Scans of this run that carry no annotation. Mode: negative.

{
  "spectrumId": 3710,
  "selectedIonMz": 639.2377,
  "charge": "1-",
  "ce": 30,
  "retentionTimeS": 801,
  "peaks": [[61.9882, 100], [82.0557, 7], [82.9912, 7], [112.9870, 8], [131.9665, 8], [133.8247, 8], [172.9747, 8], [177.1570, 7], [249.1702, 8], [281.8609, 9], [303.6977, 8], [415.0840, 7], [482.1666, 8], [524.0447, 8]]
}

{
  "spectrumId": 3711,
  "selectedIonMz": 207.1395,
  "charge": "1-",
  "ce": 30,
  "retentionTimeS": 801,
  "peaks": [[61.9882, 4], [118.9939, 8], [139.0022, 5], [162.9837, 41], [163.0050, 6], [186.9997, 5], [207.1396, 100]]
}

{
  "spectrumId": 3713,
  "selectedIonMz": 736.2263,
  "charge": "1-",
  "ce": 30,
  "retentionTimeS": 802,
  "peaks": [[61.8867, 13], [61.9883, 25], [83.0243, 15], [113.8780, 13], [115.9219, 100], [143.0058, 11], [144.8873, 12], [158.9764, 16], [189.0453, 12], [204.0095, 12], [270.3282, 13], [345.2288, 14], [521.8979, 14], [610.0270, 14]]
}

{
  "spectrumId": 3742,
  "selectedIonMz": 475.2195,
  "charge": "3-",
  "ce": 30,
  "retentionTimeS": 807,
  "peaks": [[112.9866, 100], [115.5491, 23], [127.0411, 31], [173.0462, 35], [292.3247, 25], [306.2815, 28], [315.1450, 24], [320.4117, 22], [475.2165, 33], [491.8568, 24], [1099.6494, 27]]
}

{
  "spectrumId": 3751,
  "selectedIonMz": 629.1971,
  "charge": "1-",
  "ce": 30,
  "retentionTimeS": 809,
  "peaks": [[58.0722, 6], [61.9882, 100], [86.8978, 6], [136.1088, 6], [184.0076, 8], [291.1421, 8], [547.6287, 8]]
}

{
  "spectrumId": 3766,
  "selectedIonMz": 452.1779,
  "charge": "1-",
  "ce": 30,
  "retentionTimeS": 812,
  "peaks": [[61.9882, 100], [112.9867, 9], [422.3194, 5]]
}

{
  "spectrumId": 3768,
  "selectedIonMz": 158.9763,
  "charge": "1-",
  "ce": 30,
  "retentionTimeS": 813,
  "peaks": [[57.0344, 6], [97.0305, 6], [97.0669, 18], [101.0254, 5], [115.0775, 5], [115.9217, 100], [116.9219, 4], [130.9846, 11]]
}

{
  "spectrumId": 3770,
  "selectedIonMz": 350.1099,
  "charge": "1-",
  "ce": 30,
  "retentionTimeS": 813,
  "peaks": [[61.9882, 100], [68.9909, 7], [68.9930, 7], [247.0000, 4], [283.2643, 41], [284.2675, 11]]
}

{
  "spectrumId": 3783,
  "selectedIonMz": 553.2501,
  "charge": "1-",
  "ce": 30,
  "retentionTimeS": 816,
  "peaks": [[61.9882, 100], [67.9182, 18], [72.8799, 19], [87.0095, 17], [112.9908, 16], [160.0907, 17], [234.0351, 22], [255.1223, 17], [255.8628, 20], [310.2774, 19], [333.8076, 17], [336.1779, 23], [339.3382, 24], [451.9711, 20], [460.8370, 24], [465.3394, 18]]
}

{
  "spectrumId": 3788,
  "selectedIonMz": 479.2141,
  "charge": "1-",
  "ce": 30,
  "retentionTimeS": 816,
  "peaks": [[61.9882, 100], [68.9386, 45], [68.9402, 12], [78.9593, 8], [87.0093, 7], [96.9707, 7], [97.0668, 8], [99.0463, 5], [115.1089, 4], [373.7147, 4], [466.7968, 4]]
}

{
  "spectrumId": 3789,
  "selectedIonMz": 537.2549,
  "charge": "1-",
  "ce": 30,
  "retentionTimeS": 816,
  "peaks": [[56.0124, 18], [59.9654, 17], [61.9882, 100], [71.0184, 20], [80.9580, 19], [85.0152, 18], [122.0039, 18], [244.7530, 19], [266.0323, 19], [358.0146, 19], [495.4319, 21]]
}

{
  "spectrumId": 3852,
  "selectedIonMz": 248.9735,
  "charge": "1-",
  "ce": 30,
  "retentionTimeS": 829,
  "peaks": [[112.9867, 26], [248.9734, 100]]
}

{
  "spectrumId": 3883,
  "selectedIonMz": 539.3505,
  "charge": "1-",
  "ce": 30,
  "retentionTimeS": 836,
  "peaks": [[52.9255, 8], [68.0061, 9], [68.9323, 100], [94.9116, 7], [117.1360, 8], [265.9106, 8], [367.7194, 11], [423.2783, 10], [493.3466, 18]]
}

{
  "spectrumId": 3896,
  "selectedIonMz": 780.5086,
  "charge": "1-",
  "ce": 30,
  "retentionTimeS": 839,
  "peaks": [[83.0507, 100], [127.0411, 11], [145.0516, 6], [255.2329, 54], [257.1761, 34], [480.3089, 5]]
}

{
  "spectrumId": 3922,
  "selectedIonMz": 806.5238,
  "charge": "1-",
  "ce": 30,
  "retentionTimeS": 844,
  "peaks": [[83.0507, 100], [127.0412, 11], [145.0516, 11], [224.0697, 5], [257.1761, 39], [281.2488, 50]]
}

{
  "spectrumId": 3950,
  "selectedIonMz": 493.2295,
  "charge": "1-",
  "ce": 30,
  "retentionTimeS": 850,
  "peaks": [[57.0343, 4], [61.9882, 15], [69.0248, 31], [78.9594, 100], [87.0094, 6], [96.9706, 79], [112.9865, 5]]
}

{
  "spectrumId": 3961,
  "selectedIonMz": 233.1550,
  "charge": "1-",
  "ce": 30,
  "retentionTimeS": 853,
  "peaks": [[83.0507, 2], [96.9706, 1], [112.9866, 1], [233.1550, 100]]
}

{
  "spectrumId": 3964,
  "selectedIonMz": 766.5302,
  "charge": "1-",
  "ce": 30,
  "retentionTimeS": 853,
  "peaks": [[227.2023, 22], [243.1965, 28], [255.2330, 100]]
}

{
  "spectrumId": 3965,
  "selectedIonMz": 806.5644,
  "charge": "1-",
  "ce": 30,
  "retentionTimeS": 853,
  "peaks": [[69.0670, 5], [83.0506, 9], [118.1454, 4], [118.8412, 5], [223.0280, 5], [241.0041, 5], [257.2124, 26], [267.2332, 39], [271.2280, 8], [281.2485, 100], [299.2599, 17], [327.2332, 10], [334.0382, 4], [335.8366, 4], [406.0563, 5], [505.7678, 4], [653.1650, 5]]
}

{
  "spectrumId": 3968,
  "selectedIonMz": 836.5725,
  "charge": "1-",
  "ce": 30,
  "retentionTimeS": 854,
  "peaks": [[78.9595, 6], [85.1026, 5], [142.1006, 4], [162.0970, 5], [176.2059, 4], [244.7785, 4], [255.2330, 100], [295.2281, 30], [392.9688, 5], [403.6880, 5], [647.8273, 6], [726.3933, 5]]
}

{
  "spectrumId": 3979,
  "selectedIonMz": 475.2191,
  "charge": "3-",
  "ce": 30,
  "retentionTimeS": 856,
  "peaks": [[106.8160, 54], [109.4107, 57], [112.9867, 100], [119.9092, 52], [179.7373, 56], [190.4353, 51], [198.5829, 66], [247.6501, 53], [260.7910, 62], [308.1886, 57], [407.3557, 67], [449.3212, 57], [1103.5293, 62]]
}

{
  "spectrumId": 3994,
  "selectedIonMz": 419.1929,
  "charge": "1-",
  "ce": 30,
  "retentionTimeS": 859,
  "peaks": [[57.0342, 4], [61.9882, 41], [87.0094, 14], [99.9268, 36], [113.0620, 4], [115.9217, 34], [116.9295, 9], [143.9529, 13], [144.9245, 23], [175.9423, 5], [187.9425, 100], [188.9425, 5], [218.9243, 5], [231.9315, 5], [255.0046, 10]]
}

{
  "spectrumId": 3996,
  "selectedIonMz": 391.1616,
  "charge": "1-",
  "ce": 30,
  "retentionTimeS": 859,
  "peaks": [[61.9882, 15], [99.9269, 41], [115.9217, 37], [116.9295, 12], [144.9243, 18], [145.9322, 6], [158.9399, 17], [173.9269, 26], [199.8517, 6], [200.8596, 8], [202.9296, 100], [203.9299, 6], [266.9859, 7], [288.8752, 4], [306.8858, 9]]
}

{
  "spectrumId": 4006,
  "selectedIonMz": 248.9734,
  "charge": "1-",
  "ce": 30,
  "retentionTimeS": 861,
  "peaks": [[112.9867, 23], [248.9734, 100]]
}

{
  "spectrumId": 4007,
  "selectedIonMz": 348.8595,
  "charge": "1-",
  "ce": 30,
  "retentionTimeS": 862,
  "peaks": [[61.9882, 100], [74.0562, 12], [87.0093, 49], [99.0461, 12], [106.8537, 10], [112.9866, 48], [113.0617, 14], [113.8595, 11], [145.0515, 44], [196.1193, 14], [197.0033, 10], [212.9142, 11], [244.9848, 16], [295.2940, 10]]
}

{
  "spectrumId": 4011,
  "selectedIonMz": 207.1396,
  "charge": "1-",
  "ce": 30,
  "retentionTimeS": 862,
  "peaks": [[61.9882, 2], [118.9940, 10], [139.0021, 3], [162.9837, 42], [163.0048, 7], [186.9995, 4], [207.1396, 100]]
}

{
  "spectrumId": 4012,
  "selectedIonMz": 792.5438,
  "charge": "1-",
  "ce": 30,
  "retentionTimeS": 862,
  "peaks": [[57.0343, 7], [75.9572, 7], [78.1117, 7], [147.9749, 8], [243.1965, 18], [253.2174, 100], [255.2333, 31], [269.2119, 18], [271.2284, 41], [281.2486, 42], [308.2145, 8], [383.4527, 8], [444.4639, 8], [521.3088, 8]]
}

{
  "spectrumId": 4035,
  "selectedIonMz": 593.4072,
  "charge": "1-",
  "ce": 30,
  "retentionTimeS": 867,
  "peaks": [[92.1301, 70], [137.8212, 73], [148.1792, 84], [156.0325, 68], [317.1440, 94], [369.3453, 74], [474.2306, 83], [578.5561, 100]]
}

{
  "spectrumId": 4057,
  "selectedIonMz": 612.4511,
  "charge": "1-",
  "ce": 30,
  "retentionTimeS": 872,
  "peaks": [[61.9881, 45], [71.9149, 44], [99.0098, 100], [170.1102, 42], [376.9520, 45]]
}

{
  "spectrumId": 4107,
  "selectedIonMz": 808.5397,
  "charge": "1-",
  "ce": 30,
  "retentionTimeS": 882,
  "peaks": [[69.1009, 25], [111.0826, 12], [255.2332, 100], [285.2072, 14]]
}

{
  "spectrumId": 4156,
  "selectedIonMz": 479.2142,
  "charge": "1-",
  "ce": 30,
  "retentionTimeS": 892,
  "peaks": [[60.0886, 14], [61.9882, 76], [69.0577, 44], [69.0597, 100], [87.0093, 24], [139.0957, 14], [158.9480, 15], [184.1100, 15], [204.1119, 14], [267.3280, 16], [436.0835, 20]]
}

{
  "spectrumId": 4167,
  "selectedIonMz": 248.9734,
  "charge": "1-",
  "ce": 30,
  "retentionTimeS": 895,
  "peaks": [[112.9867, 27], [248.9734, 100]]
}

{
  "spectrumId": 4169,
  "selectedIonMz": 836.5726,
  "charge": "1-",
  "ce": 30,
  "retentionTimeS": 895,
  "peaks": [[78.9593, 8], [168.0437, 8], [255.2331, 85], [295.2281, 100]]
}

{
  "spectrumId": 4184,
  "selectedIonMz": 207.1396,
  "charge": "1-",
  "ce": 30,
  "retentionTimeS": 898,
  "peaks": [[61.9882, 3], [118.9940, 9], [139.0022, 4], [162.9837, 44], [163.0050, 6], [186.9996, 4], [207.1395, 100]]
}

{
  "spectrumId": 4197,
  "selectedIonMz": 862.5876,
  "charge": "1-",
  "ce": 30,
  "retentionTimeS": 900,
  "peaks": [[281.2486, 100], [295.2278, 64]]
}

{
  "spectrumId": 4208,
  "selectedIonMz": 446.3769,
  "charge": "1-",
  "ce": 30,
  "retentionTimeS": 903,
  "peaks": [[57.0344, 1], [61.9882, 1], [87.0093, 1], [97.0669, 1], [99.0461, 1], [112.9867, 1], [163.0773, 1], [174.9570, 1], [282.9998, 1], [405.1302, 1], [446.3770, 100]]
}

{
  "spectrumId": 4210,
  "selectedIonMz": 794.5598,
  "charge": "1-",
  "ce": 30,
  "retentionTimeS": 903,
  "peaks": [[255.2330, 100], [271.2280, 18]]
}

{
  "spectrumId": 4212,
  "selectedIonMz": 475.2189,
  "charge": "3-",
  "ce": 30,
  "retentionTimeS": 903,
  "peaks": [[99.0461, 24], [101.6486, 19], [107.7552, 22], [112.9867, 100], [127.9078, 18], [141.4604, 19], [143.7288, 16], [144.9928, 18], [145.0515, 22], [192.6318, 19], [211.8306, 17], [240.3331, 18], [279.5170, 17], [286.0102, 20], [335.5856, 17], [342.4105, 19], [390.4911, 19], [424.1089, 19], [726.0125, 19], [760.6172, 19], [925.9070, 21], [1226.1680, 22], [1239.7761, 23]]
}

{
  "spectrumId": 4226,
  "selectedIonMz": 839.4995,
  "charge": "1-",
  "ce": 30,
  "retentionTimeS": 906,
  "peaks": [[61.9882, 4], [78.9594, 18], [81.0350, 5], [83.0507, 100], [127.0411, 6], [152.9969, 41], [223.0016, 18], [241.0123, 71], [257.1761, 38], [259.0221, 5], [283.2644, 89], [297.0387, 5], [419.2570, 24], [555.2230, 4], [581.3124, 17], [839.4977, 16]]
}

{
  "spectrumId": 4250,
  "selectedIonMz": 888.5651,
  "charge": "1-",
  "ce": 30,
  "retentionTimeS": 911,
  "peaks": [[112.9867, 100]]
}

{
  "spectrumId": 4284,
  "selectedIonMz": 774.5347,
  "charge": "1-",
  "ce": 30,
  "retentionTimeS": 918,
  "peaks": [[87.0094, 4], [108.0052, 4], [167.1427, 4], [178.1509, 4], [192.1239, 5], [243.8242, 4], [252.1851, 5], [270.1149, 4], [281.2486, 100], [295.2275, 46], [373.9492, 5], [466.5123, 4], [469.3251, 5], [507.4637, 4], [511.0081, 4], [512.4729, 5], [590.1692, 5], [605.1119, 6], [638.8318, 5]]
}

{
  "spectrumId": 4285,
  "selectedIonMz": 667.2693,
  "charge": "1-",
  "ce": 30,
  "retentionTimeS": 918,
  "peaks": [[61.9882, 100]]
}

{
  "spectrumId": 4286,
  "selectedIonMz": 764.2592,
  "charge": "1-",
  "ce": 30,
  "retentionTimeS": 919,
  "peaks": [[115.9217, 100], [158.9758, 19], [245.2551, 5], [436.2109, 4], [488.5923, 5], [504.5404, 5], [525.8310, 4], [639.5731, 5]]
}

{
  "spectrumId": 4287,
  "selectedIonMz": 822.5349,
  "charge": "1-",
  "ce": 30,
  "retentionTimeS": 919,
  "peaks": [[253.2175, 100], [255.2320, 4], [301.2178, 15], [554.5939, 4]]
}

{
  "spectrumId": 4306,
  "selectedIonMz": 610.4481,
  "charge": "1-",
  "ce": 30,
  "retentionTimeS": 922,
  "peaks": [[61.9882, 8], [63.9983, 5], [115.9217, 4], [168.0439, 5], [196.0335, 4], [227.1385, 4], [272.0882, 4], [320.7073, 4], [461.3396, 5], [487.6701, 5], [550.4233, 100]]
}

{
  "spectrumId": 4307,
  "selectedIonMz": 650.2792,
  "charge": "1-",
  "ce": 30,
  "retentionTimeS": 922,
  "peaks": [[67.8853, 10], [68.9431, 100], [77.8817, 11], [144.0876, 10], [172.9303, 12], [178.1856, 12], [275.8217, 11], [317.7438, 10], [387.1404, 12], [495.5587, 12], [608.9670, 12], [620.7515, 15]]
}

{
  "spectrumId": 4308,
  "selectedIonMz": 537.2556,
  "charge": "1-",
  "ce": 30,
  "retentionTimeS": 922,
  "peaks": [[61.9881, 21], [68.9383, 100], [68.9403, 57], [97.0669, 14], [99.0460, 25], [112.9367, 15], [112.9868, 24], [145.0516, 15], [153.8809, 15], [161.0759, 17], [417.7567, 15], [495.6874, 15], [499.3514, 14], [503.5404, 20], [516.3243, 16]]
}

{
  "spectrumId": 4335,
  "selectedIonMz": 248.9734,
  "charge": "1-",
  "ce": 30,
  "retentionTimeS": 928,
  "peaks": [[112.9867, 26], [248.9733, 100]]
}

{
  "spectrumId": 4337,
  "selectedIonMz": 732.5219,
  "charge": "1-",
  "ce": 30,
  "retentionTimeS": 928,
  "peaks": [[140.0126, 5], [271.2278, 36], [281.2486, 100]]
}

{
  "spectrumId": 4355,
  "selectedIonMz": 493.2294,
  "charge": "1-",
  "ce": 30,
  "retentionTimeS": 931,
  "peaks": [[61.9882, 67], [69.0257, 62], [69.0277, 100], [77.0550, 15], [78.9593, 76], [87.0094, 23], [96.9706, 80], [99.0463, 17], [123.0021, 16], [124.9987, 15], [137.8522, 19], [196.8757, 16], [215.8421, 16], [252.9537, 15], [310.8621, 16], [343.2607, 15], [385.2915, 15], [408.1532, 14], [414.7554, 16], [435.7912, 16]]
}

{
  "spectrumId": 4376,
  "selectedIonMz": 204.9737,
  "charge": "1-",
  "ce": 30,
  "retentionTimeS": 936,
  "peaks": [[120.9917, 3], [140.9978, 2], [141.0122, 3], [158.9520, 18], [160.9678, 2], [162.8940, 1], [164.9976, 2], [204.9736, 100]]
}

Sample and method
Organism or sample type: Homo sapiens
Instrument: Thermo Q Exactive Orbitrap
Study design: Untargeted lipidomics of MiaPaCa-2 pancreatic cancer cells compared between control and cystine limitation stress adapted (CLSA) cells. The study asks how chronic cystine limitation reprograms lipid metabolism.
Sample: extract: methanol/MTBE/water lipid extraction (upper MTBE phase); strain: MiaPaCa-2; material: pancreatic cancer cells; chromatography: Reversed phase; Cadenza CD-C18 HPLC column (3.0 μm) 2.0 mm i.d. x 150 mm length (Imtakt, CD025)
Data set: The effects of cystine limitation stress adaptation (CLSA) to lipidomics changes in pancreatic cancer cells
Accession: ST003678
